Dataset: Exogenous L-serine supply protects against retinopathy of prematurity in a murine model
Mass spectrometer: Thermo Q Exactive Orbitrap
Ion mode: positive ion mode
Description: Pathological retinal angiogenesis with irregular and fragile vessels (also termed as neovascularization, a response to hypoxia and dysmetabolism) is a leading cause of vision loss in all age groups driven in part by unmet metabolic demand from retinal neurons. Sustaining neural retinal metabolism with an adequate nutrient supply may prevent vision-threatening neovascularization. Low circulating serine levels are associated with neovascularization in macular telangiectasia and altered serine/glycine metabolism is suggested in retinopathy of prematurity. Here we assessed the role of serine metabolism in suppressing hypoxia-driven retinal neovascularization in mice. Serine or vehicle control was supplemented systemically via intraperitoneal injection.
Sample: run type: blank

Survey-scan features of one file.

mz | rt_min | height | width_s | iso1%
115.5391 | 12.13 | 1.2e4 | 16 | -
298.9016 | 12.13 | 1.2e4 | 11 | -
69.8681 | 12.13 | 1.1e4 | 12 | -
74.0854 | 12.13 | 1.0e4 | 46 | -
905.8410 | 12.13 | 1.0e4 | 16 | -
121.9441 | 12.13 | 9.9e3 | 12 | -
100.6482 | 12.13 | 9.7e3 | 11 | -
67.1587 | 12.13 | 8.6e3 | 11 | -
86.8214 | 12.13 | 8.4e3 | 9 | -
83.3703 | 12.13 | 8.0e3 | 12 | -
365.1043 | 12.15 | 4.6e4 | 13 | -
171.0757 | 12.15 | 4.3e4 | 7 | -
231.0966 | 12.15 | 2.4e4 | 9 | -
149.0129 | 12.15 | 2.2e4 | 28 | -
221.8585 | 12.15 | 2.1e4 | 11 | -
236.8983 | 12.15 | 1.9e4 | 12 | -
221.8965 | 12.15 | 1.8e4 | 13 | -
85.0418 | 12.15 | 1.6e4 | 12 | -
267.1078 | 12.15 | 1.4e4 | 9 | -
279.5757 | 12.15 | 1.3e4 | 16 | -
629.0424 | 12.15 | 1.3e4 | 12 | -
88.4583 | 12.15 | 1.2e4 | 17 | -
360.8570 | 12.15 | 1.2e4 | 9 | -
82.1291 | 12.15 | 1.1e4 | 16 | -
74.0852 | 12.15 | 9.4e3 | 43 | -
94.0654 | 12.15 | 9.4e3 | 24 | -
84.5184 | 12.15 | 8.9e3 | 12 | -
69.8673 | 12.15 | 6.8e3 | 17 | -
220.9244 | 12.17 | 4.9e4 | 12 | -
145.0132 | 12.17 | 4.7e4 | 12 | -
87.0557 | 12.17 | 4.4e4 | 15 | -
131.0467 | 12.17 | 4.3e4 | 13 | -
80.0499 | 12.17 | 3.9e4 | 17 | -
316.8644 | 12.17 | 2.3e4 | 11 | -
322.8463 | 12.17 | 2.2e4 | 19 | -
112.0393 | 12.17 | 2.2e4 | 11 | -
360.1487 | 12.17 | 1.7e4 | 9 | -
326.8426 | 12.17 | 1.4e4 | 26 | -
278.8797 | 12.17 | 1.3e4 | 9 | -
140.1067 | 12.17 | 1.3e4 | 26 | -
69.8930 | 12.17 | 9.4e3 | 15 | -
74.1084 | 12.17 | 9.1e3 | 147 | -
300.8906 | 12.19 | 3.2e4 | 12 | -
116.0342 | 12.19 | 1.9e4 | 16 | -
158.9214 | 12.19 | 1.9e4 | 15 | -
262.9059 | 12.19 | 1.7e4 | 11 | -
235.0915 | 12.19 | 1.6e4 | 17 | -
210.8979 | 12.19 | 1.6e4 | 20 | -
381.0779 | 12.19 | 1.5e4 | 43 | -
137.0455 | 12.19 | 1.4e4 | 5 | -
440.8235 | 12.19 | 1.2e4 | 12 | -
177.9569 | 12.19 | 9.7e3 | 37 | -
107.0605 | 12.19 | 9.3e3 | 20 | -
372.1492 | 12.19 | 8.0e3 | 15 | -
338.8464 | 12.19 | 7.7e3 | 9 | -
276.9196 | 12.22 | 4.0e4 | 15 | -
240.9893 | 12.22 | 3.2e4 | 22 | -
85.0764 | 12.22 | 8.0e3 | 62 | -
318.9665 | 12.24 | 1.3e4 | 15 | -
147.0549 | 12.24 | 7.3e3 | 74 | -
132.0655 | 12.26 | 4.7e4 | 20 | -
205.0811 | 12.26 | 9.4e3 | 18 | -
237.0149 | 12.26 | 9.1e3 | 12 | -
256.9343 | 12.26 | 8.9e3 | 14 | -
240.9239 | 12.26 | 6.7e3 | 31 | -
219.0044 | 12.29 | 2.0e4 | 14 | -
380.9222 | 12.29 | 1.7e4 | 27 | -
405.0080 | 12.29 | 1.7e4 | 15 | -
313.0281 | 12.29 | 1.2e4 | 10 | -
422.0345 | 12.29 | 1.1e4 | 19 | -
168.0431 | 12.29 | 9.7e3 | 8 | -
303.1175 | 12.29 | 9.0e3 | 86 | -
138.0910 | 12.29 | 7.7e3 | 84 | -
142.0496 | 12.29 | 7.5e3 | 42 | -
144.9506 | 12.31 | 4.0e4 | 12 | -
146.9481 | 12.31 | 1.7e4 | 47 | -
144.0652 | 12.31 | 8.7e3 | 38 | -
262.1023 | 12.33 | 1.8e4 | 12 | -
92.0168 | 12.33 | 9.1e3 | 7 | -
115.0866 | 12.33 | 6.5e3 | 19 | -
218.9833 | 12.35 | 2.3e4 | 42 | -
134.0445 | 12.35 | 1.4e4 | 29 | -
273.0358 | 12.35 | 9.8e3 | 11 | -
380.8568 | 12.38 | 2.1e4 | 33 | -
456.8262 | 12.38 | 1.0e4 | 27 | -
536.7925 | 12.38 | 8.3e3 | 19 | -
442.8780 | 12.38 | 7.9e3 | 26 | -
161.0955 | 12.38 | 7.6e3 | 41 | -
202.9939 | 12.38 | 7.5e3 | 24 | -
257.9263 | 12.38 | 7.4e3 | 22 | -
115.0754 | 12.38 | 7.1e3 | 81 | -
213.1589 | 12.38 | 6.9e3 | 49 | -
178.9651 | 12.38 | 6.5e3 | 12 | -
498.8077 | 12.38 | 6.3e3 | 15 | -
73.0653 | 12.38 | 6.3e3 | 10 | -
309.0154 | 12.38 | 6.1e3 | 11 | -
340.9298 | 12.40 | 4.1e4 | 40 | -
489.1129 | 12.40 | 2.5e4 | 10 | -
198.0267 | 12.40 | 2.0e4 | 10 | -
420.8958 | 12.40 | 1.8e4 | 24 | -
